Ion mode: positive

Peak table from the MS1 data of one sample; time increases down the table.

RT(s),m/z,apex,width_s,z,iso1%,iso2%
876,484.270,1.3e1,4,-,-,-
876,503.224,1.2e1,4,-,-,-
876,483.278,4.2e1,6,-,-,-
876,606.586,2.0e1,8,-,-,-
876,534.504,1.6e1,6,-,-,-
876,580.196,1.0e1,3,-,-,-
876,511.730,1.0e1,3,-,-,-
877,542.185,2.2e1,8,-,-,-
877,1009.476,1.0e1,6,-,-,-
877,965.544,3.8e1,6,-,-,-
877,502.224,2.3e1,8,2,43,-
877,608.609,1.6e1,6,-,-,-
877,512.223,1.3e1,4,-,-,-
877,512.527,1.3e1,7,-,-,-
877,610.655,1.1e1,5,-,-,-
877,648.651,1.1e1,6,-,-,-
877,493.222,1.0e1,5,-,-,-
878,271.600,2.0e1,6,-,-,-
878,687.125,1.9e1,3,-,-,-
878,511.226,1.8e1,3,-,-,-
878,1023.464,1.7e1,7,-,-,-
878,114.013,1.3e1,11,-,-,-
878,478.444,1.3e1,3,-,-,-
878,947.528,1.2e1,3,-,-,-
878,1019.456,1.1e1,6,-,-,-
878,185.994,1.0e1,6,-,-,-
878,290.610,4.2e1,14,-,-,-
878,685.127,2.4e1,9,-,-,-
878,291.611,2.0e1,9,-,-,-
878,543.189,1.9e1,7,-,-,-
879,987.529,2.9e1,6,-,-,-
879,618.598,2.2e1,7,-,-,-
879,546.507,1.3e1,3,-,-,-
879,484.280,1.3e1,5,-,-,-
879,927.238,1.0e1,6,-,-,-
879,647.620,9.1e0,3,-,-,-
879,141.959,1.9e1,6,-,-,-
879,413.275,1.6e1,4,-,-,-
880,186.981,3.9e1,10,-,-,-
880,312.263,3.8e1,13,-,-,-
880,527.237,3.2e1,9,-,-,-
880,641.114,2.5e1,5,-,-,-
880,592.582,2.4e1,8,-,-,-
880,1021.466,2.3e1,10,-,-,-
880,632.611,1.2e1,9,-,-,-
880,399.305,1.2e1,3,-,-,-
880,686.118,1.0e1,5,-,-,-
880,502.717,1.0e1,4,-,-,-
880,453.784,9.8e0,5,-,-,-
880,140.994,4.2e1,5,-,-,-
880,245.887,2.6e1,5,-,-,-
880,520.484,1.5e1,4,-,-,-
880,492.453,1.4e1,4,-,-,-
881,483.271,4.0e1,8,-,-,-
881,449.267,2.9e1,6,-,-,-
881,566.565,2.8e1,6,-,-,-
881,542.200,2.1e1,5,-,-,-
881,144.985,1.7e1,6,-,-,-
881,291.113,1.3e1,2,-,-,-
881,549.521,1.1e1,3,-,-,-
881,284.917,2.8e1,4,-,-,-
881,433.247,1.9e1,5,-,-,-
881,550.541,1.3e1,5,-,-,-
881,466.432,1.2e1,6,-,-,-
882,987.539,2.1e1,5,-,-,-
882,578.558,1.8e1,9,-,-,-
882,610.631,1.5e1,5,-,-,-
882,616.589,1.4e1,6,-,-,-
882,539.549,1.0e1,5,-,-,-
882,271.093,5.1e1,7,2,25,-
882,223.993,2.6e1,15,-,-,-
882,640.129,1.4e1,2,-,-,-
883,115.966,2.4e1,6,-,-,-
883,577.561,9.1e0,5,-,-,-
883,546.503,1.7e1,6,-,-,-
883,101.506,1.2e1,3,-,-,-
883,470.462,1.0e1,3,-,-,-
883,591.570,1.0e1,7,-,-,-
883,244.889,1.0e1,4,-,-,-
884,548.520,1.9e1,5,-,-,-
884,610.642,1.3e1,6,-,-,-
884,715.202,1.1e1,5,-,-,-
884,631.593,1.1e1,3,-,-,-
884,927.258,1.1e1,8,-,-,-
884,576.542,1.8e1,7,-,-,-
884,273.169,1.0e1,10,-,-,-
885,113.014,3.5e1,9,-,-,-
885,165.989,1.8e1,12,-,-,-
885,468.455,1.6e1,9,-,-,-
885,521.498,1.3e1,5,-,-,-
885,690.669,1.2e1,7,-,-,-
885,602.563,1.1e1,10,-,-,-
885,594.595,2.4e1,5,-,-,-
885,480.459,2.2e1,5,-,-,-
885,622.634,2.1e1,6,-,-,-
885,536.516,1.9e1,2,-,-,-
886,140.998,4.8e1,6,-,-,-
886,506.265,4.1e1,7,-,-,-
886,635.624,1.3e1,6,-,-,-
886,577.554,1.2e1,4,-,-,-
886,617.600,1.1e1,10,-,-,-
886,137.969,1.0e1,3,-,-,-
886,532.482,1.9e1,3,-,-,-
886,492.445,1.7e1,4,-,-,-
886,568.590,1.6e1,4,-,-,-
886,630.592,1.6e1,4,-,-,-
886,586.515,1.1e1,5,-,-,-
887,117.959,1.1e1,2,-,-,-
887,576.551,2.2e1,6,-,-,-
887,102.127,1.0e1,12,-,-,-
888,506.465,2.0e1,6,-,-,-
888,146.980,1.1e1,6,-,-,-
888,568.582,2.1e1,6,-,-,-
888,634.630,1.9e1,10,-,-,-
888,244.887,1.7e1,4,-,-,-
888,158.969,1.5e1,4,-,-,-
888,140.959,1.2e1,5,-,-,-
888,521.482,1.2e1,4,-,-,-
889,302.989,2.1e1,4,-,-,-
889,526.539,1.5e1,6,-,-,-
889,286.914,1.4e1,5,-,-,-
889,650.659,1.3e1,6,-,-,-
889,562.546,2.0e1,3,-,-,-
889,100.958,1.4e1,3,-,-,-
889,478.434,1.3e1,5,-,-,-
889,572.518,1.2e1,5,-,-,-
890,578.563,3.0e1,2,1,40,-
890,662.661,2.0e1,6,-,-,-
890,564.562,2.2e1,5,-,-,-
890,144.982,1.7e1,9,-,-,-
890,593.589,1.2e1,3,-,-,-
891,580.572,2.0e1,7,-,-,-
891,117.965,1.9e1,3,-,-,-
891,271.094,1.6e1,3,-,-,-
891,610.632,1.6e1,2,-,-,-
891,182.965,4.1e1,8,-,-,-
891,552.559,3.3e1,7,-,-,-
891,256.919,1.5e1,7,-,-,-
891,112.964,1.0e1,8,-,-,-
891,516.464,9.2e0,4,-,-,-
892,282.282,5.1e1,3,-,-,-
892,562.535,1.9e1,3,-,-,-
892,624.664,1.5e1,6,-,-,-
892,623.641,1.1e1,7,-,-,-
892,621.623,1.1e1,3,-,-,-
892,867.570,9.1e0,6,-,-,-
892,498.503,2.4e1,5,-,-,-
892,313.911,2.2e1,4,-,-,-
892,504.464,1.6e1,7,-,-,-
892,540.558,1.6e1,5,-,-,-
892,533.501,1.0e1,12,-,-,-
893,241.887,3.7e1,8,-,-,-
893,650.664,1.6e1,2,-,-,-
893,183.965,1.3e1,5,-,-,-
893,223.989,4.1e1,8,-,-,-
893,608.618,2.7e1,5,-,-,-
893,526.527,2.1e1,5,-,-,-
893,449.265,1.8e1,7,-,-,-
893,646.626,1.8e1,9,-,-,-
893,616.577,1.8e1,6,-,-,-
894,594.601,2.8e1,11,-,-,-
894,648.645,2.4e1,5,-,-,-
894,468.451,1.5e1,4,-,-,-
894,149.022,1.2e1,4,-,-,-
895,602.558,1.3e1,5,-,-,-
895,494.479,2.3e1,9,-,-,-
895,590.572,2.1e1,3,-,-,-
895,537.535,1.3e1,4,-,-,-
895,125.970,1.0e1,6,-,-,-
896,508.490,2.5e1,2,-,-,-
896,506.472,2.3e1,4,-,-,-
896,523.506,1.4e1,8,-,-,-
896,167.991,1.4e1,3,-,-,-
896,650.638,1.3e1,4,-,-,-
896,767.468,1.3e1,6,-,-,-
896,561.530,1.3e1,6,-,-,-
896,137.967,1.1e1,7,-,-,-
896,563.548,1.1e1,3,-,-,-
896,246.881,1.0e1,7,-,-,-
896,548.521,2.7e1,13,1,56,-
896,244.890,2.0e1,3,-,-,-
896,638.676,1.9e1,7,-,-,-
896,532.487,1.9e1,3,-,-,-
896,649.659,1.5e1,6,-,-,-
896,512.520,1.4e1,3,-,-,-
896,502.437,1.0e1,6,-,-,-
897,496.484,2.7e1,6,-,-,-
897,524.516,2.5e1,4,-,-,-
897,604.576,2.5e1,5,-,-,-
897,647.424,1.8e1,8,-,-,-
897,676.669,1.8e1,5,-,-,-
897,563.525,1.4e1,6,-,-,-
897,530.473,1.2e1,3,-,-,-
897,665.660,1.1e1,2,-,-,-
897,102.129,9.1e0,4,-,-,-
897,245.882,3.5e1,17,-,-,-
897,543.212,2.4e1,8,-,-,-
897,482.474,2.3e1,16,-,-,-
897,553.549,1.5e1,5,-,-,-
897,595.596,1.1e1,7,-,-,-
897,642.594,1.0e1,3,-,-,-
898,241.891,2.7e1,5,-,-,-
898,634.636,2.5e1,4,-,-,-
898,511.512,1.2e1,3,-,-,-
898,156.992,2.1e1,3,-,-,-
898,546.505,2.0e1,5,-,-,-
898,670.635,1.4e1,6,-,-,-
898,625.633,1.3e1,4,-,-,-
898,149.030,1.0e1,5,-,-,-
898,617.595,9.1e0,7,-,-,-
899,506.467,2.3e1,5,-,-,-
899,542.207,1.7e1,3,-,-,-
899,509.271,1.4e1,3,-,-,-
899,578.574,2.6e1,9,-,-,-
899,582.591,2.3e1,10,1,45,-
899,610.637,2.1e1,7,-,-,-
899,138.978,2.0e1,11,-,-,-
899,642.486,1.8e1,5,-,-,-
899,715.202,1.3e1,15,-,-,-
899,103.960,1.1e1,4,-,-,-
900,566.579,3.1e1,3,-,-,-
900,678.670,1.7e1,3,-,-,-
900,302.979,3.4e1,16,-,-,-
900,510.500,3.0e1,17,-,-,-
900,117.960,2.4e1,5,-,-,-
900,313.910,1.9e1,5,-,-,-
900,646.636,1.8e1,4,-,-,-
900,779.526,1.5e1,3,-,-,-
901,142.992,4.2e1,11,-,-,-
901,543.202,2.6e1,4,-,-,-
901,140.966,2.4e1,3,-,-,-
901,590.569,2.4e1,5,-,-,-
901,542.220,1.8e1,3,-,-,-
901,270.092,1.5e1,4,-,-,-
901,182.192,1.2e1,8,-,-,-
901,642.579,1.1e1,4,-,-,-
901,550.538,3.5e1,5,-,-,-
901,256.922,2.4e1,4,-,-,-
901,540.542,2.2e1,7,-,-,-
901,565.554,1.6e1,5,-,-,-
901,558.504,1.5e1,5,-,-,-
901,664.672,1.4e1,4,-,-,-
901,304.975,1.3e1,10,-,-,-
901,673.640,1.1e1,5,-,-,-
902,284.912,4.6e1,51,-,-,-
902,223.993,4.3e1,6,-,-,-
902,604.589,3.4e1,5,-,-,-
902,606.597,3.1e1,3,-,-,-
902,467.281,3.0e1,11,-,-,-
902,586.536,1.5e1,7,-,-,-
902,124.964,1.4e1,6,-,-,-
902,470.479,1.3e1,7,-,-,-
902,604.398,1.2e1,7,-,-,-
902,241.890,3.3e1,5,-,-,-
902,554.566,2.8e1,15,1,43,-
902,593.582,1.8e1,6,-,-,-
902,641.141,1.6e1,5,-,-,-
902,686.653,1.5e1,4,-,-,-
902,291.618,1.3e1,4,-,-,-
902,668.616,1.3e1,5,-,-,-
902,553.549,1.3e1,7,-,-,-
902,684.159,1.1e1,6,-,-,-
902,247.879,1.0e1,3,-,-,-
903,536.521,3.4e1,12,-,-,-
903,568.577,3.2e1,5,-,-,-
903,534.504,2.9e1,14,-,-,-
903,512.518,2.3e1,3,-,-,-
903,588.546,1.8e1,10,-,-,-
903,611.632,1.6e1,4,-,-,-
903,137.966,1.5e1,4,-,-,-
903,485.288,2.4e1,10,-,-,-
903,660.639,2.0e1,7,-,-,-
903,602.558,1.9e1,7,-,-,-
903,185.992,1.8e1,3,-,-,-
903,224.989,1.5e1,8,-,-,-
903,587.538,1.1e1,6,-,-,-
904,510.498,4.1e1,3,-,-,-
904,616.582,2.5e1,15,-,-,-
904,207.020,1.6e1,12,-,-,-
904,658.644,1.5e1,4,-,-,-
904,125.968,1.2e1,4,-,-,-
904,522.501,3.5e1,6,-,-,-
904,117.963,2.6e1,8,-,-,-
904,600.555,1.6e1,5,-,-,-
904,639.674,1.3e1,2,-,-,-
904,556.588,1.1e1,6,-,-,-
905,662.660,2.5e1,6,-,-,-
905,485.296,1.9e1,6,-,-,-
905,244.889,1.8e1,7,-,-,-
905,927.241,1.6e1,7,-,-,-
905,563.541,2.3e1,4,-,-,-
905,560.521,2.3e1,6,-,-,-
905,509.495,1.4e1,6,-,-,-
906,541.216,5.3e1,6,-,-,-
906,602.570,3.1e1,8,-,-,-
906,146.981,2.8e1,4,-,-,-
906,542.210,2.6e1,7,-,-,-
906,614.565,1.8e1,9,-,-,-
906,102.507,1.7e1,8,-,-,-
906,466.437,1.6e1,4,-,-,-
906,670.631,1.4e1,6,-,-,-
906,464.414,1.1e1,7,-,-,-
906,511.403,1.1e1,4,-,-,-
906,515.353,4.8e1,5,-,-,-
906,110.019,4.3e1,26,-,-,-
906,576.547,3.1e1,5,-,-,-
906,543.203,2.5e1,5,-,-,-
906,494.477,2.2e1,6,-,-,-
906,595.606,2.1e1,13,-,-,-
906,112.960,1.7e1,2,-,-,-
906,649.637,1.4e1,5,-,-,-
906,258.916,9.6e0,5,-,-,-
906,209.014,9.1e0,4,-,-,-
907,524.520,4.1e1,5,-,-,-
907,482.471,2.5e1,13,-,-,-
907,537.515,2.1e1,7,-,-,-
907,580.204,1.7e1,5,-,-,-
907,125.975,1.6e1,9,-,-,-
907,490.452,1.5e1,7,-,-,-
907,691.459,1.1e1,6,-,-,-
907,559.381,4.6e1,10,1,29,-
907,532.493,2.8e1,9,-,-,-
907,467.286,1.8e1,5,-,-,-
907,661.656,1.7e1,5,-,-,-
907,535.508,1.6e1,6,-,-,-
907,102.125,1.1e1,6,-,-,-
907,111.697,1.1e1,6,-,-,-
907,111.462,1.0e1,5,-,-,-
908,142.992,4.8e1,21,-,-,-
908,245.885,4.2e1,14,-,-,-
908,604.595,2.7e1,6,-,-,-
908,554.434,2.7e1,10,-,-,-
908,579.572,2.0e1,5,-,-,-
908,539.538,2.0e1,3,-,-,-
908,511.500,1.1e1,3,-,-,-
908,576.554,4.1e1,9,-,-,-
908,550.539,3.9e1,6,-,-,-
908,314.282,2.3e1,4,-,-,-
908,529.257,2.2e1,3,-,-,-
908,676.670,1.7e1,5,-,-,-
908,715.197,1.6e1,4,-,-,-
908,649.654,1.4e1,4,-,-,-
908,663.669,1.4e1,7,-,-,-
909,564.550,3.1e1,21,-,-,-
909,546.499,2.8e1,9,-,-,-
909,525.528,1.9e1,4,-,-,-
909,523.512,1.8e1,5,-,-,-
909,572.502,1.6e1,7,-,-,-
909,136.027,1.3e1,10,-,-,-
909,583.606,1.3e1,6,-,-,-
909,552.547,3.6e1,9,-,-,-
909,100.959,3.0e1,16,-,-,-
909,715.211,1.9e1,5,-,-,-
909,586.529,1.9e1,8,-,-,-
909,111.977,1.8e1,4,-,-,-
909,607.596,1.8e1,4,-,-,-
909,101.966,1.4e1,18,-,-,-
909,215.892,9.2e0,5,-,-,-
910,536.516,5.2e1,8,-,-,-
910,660.644,3.5e1,7,-,-,-
910,156.993,2.5e1,9,-,-,-
910,549.519,2.0e1,10,-,-,-
910,113.515,1.9e1,13,-,-,-
910,180.005,1.1e1,4,-,-,-
910,447.252,1.1e1,3,-,-,-
910,552.555,4.2e1,8,-,-,-
910,244.886,2.5e1,5,-,-,-
910,111.912,1.8e1,5,-,-,-
910,465.267,1.6e1,8,-,-,-
910,163.997,1.2e1,5,-,-,-
911,592.587,4.1e1,18,-,-,-
911,620.618,3.4e1,4,-,-,-
911,520.491,3.4e1,21,-,-,-
911,113.966,2.8e1,10,-,-,-
911,610.632,2.5e1,4,-,-,-
911,470.473,1.9e1,6,-,-,-
911,647.436,1.5e1,6,-,-,-
911,456.465,1.5e1,2,-,-,-
911,597.627,1.4e1,4,-,-,-
911,677.690,9.6e0,3,-,-,-
911,515.360,5.3e1,8,1,44,-
911,145.958,5.1e1,52,-,-,-
911,101.009,3.8e1,32,-,-,-
911,117.962,3.1e1,9,-,-,-
911,508.484,2.9e1,16,-,-,-
911,505.257,2.3e1,12,-,-,-
911,609.632,1.9e1,4,-,-,-
911,137.965,1.8e1,8,-,-,-
911,497.497,1.3e1,4,-,-,-
912,590.563,3.7e1,9,-,-,-
912,138.979,3.3e1,10,-,-,-
912,604.588,3.1e1,5,-,-,-
912,506.478,2.4e1,4,-,-,-
912,528.542,1.4e1,4,-,-,-
912,619.596,1.4e1,7,-,-,-
912,636.659,2.8e1,4,-,-,-
912,630.589,2.8e1,4,-,-,-
912,484.490,2.4e1,4,1,37,-
912,529.255,2.4e1,5,-,-,-
912,657.619,1.7e1,6,-,-,-
